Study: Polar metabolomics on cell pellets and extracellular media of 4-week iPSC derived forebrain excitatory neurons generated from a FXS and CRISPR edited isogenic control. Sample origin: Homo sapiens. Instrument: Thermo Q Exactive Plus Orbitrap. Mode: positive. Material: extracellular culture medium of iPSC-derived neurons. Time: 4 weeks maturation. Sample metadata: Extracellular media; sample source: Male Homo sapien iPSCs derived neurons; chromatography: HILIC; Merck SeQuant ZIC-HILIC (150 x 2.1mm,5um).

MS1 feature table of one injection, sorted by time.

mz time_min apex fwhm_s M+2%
154.134 11.74 3.7e4 16 -
185.184 11.76 4.2e4 44 -
75.064 11.76 4.0e4 17 -
308.091 11.76 3.5e4 6 -
174.149 11.76 3.5e4 16 -
236.899 11.78 3.2e4 12 -
94.046 11.81 6.6e4 31 -
145.934 11.81 5.2e4 51 -
110.097 11.81 4.4e4 19 -
99.067 11.81 4.1e4 31 -
212.033 11.81 3.5e4 10 -
253.216 11.81 3.4e4 13 -
119.086 11.83 1.1e5 154 -
132.150 11.83 4.0e4 10 -
201.123 11.83 3.6e4 12 -
171.077 11.83 3.5e4 16 -
178.086 11.83 3.3e4 12 -
153.091 11.83 3.1e4 12 -
161.129 11.86 1.6e5 22 -
164.107 11.86 4.6e4 28 -
144.077 11.86 3.4e4 28 -
200.128 11.88 6.1e4 92 -
261.952 11.88 3.3e4 16 -
144.982 11.90 6.1e5 9 -
226.937 11.90 8.2e4 32 -
178.036 11.93 5.0e4 139 -
105.034 11.93 4.6e4 15 -
200.201 11.93 3.6e4 17 -
221.074 11.95 6.4e4 81 -
108.056 11.95 4.4e4 15 -
140.959 11.95 4.1e4 22 -
153.077 11.95 4.0e4 15 -
168.069 11.95 4.0e4 7 -
186.222 11.95 3.6e4 12 -
203.184 11.95 3.3e4 19 -
212.165 11.98 5.0e4 118 -
121.084 11.98 4.5e4 39 -
172.146 11.98 3.6e4 35 -
226.904 12.00 6.8e4 39 -
113.060 12.00 4.9e4 36 -
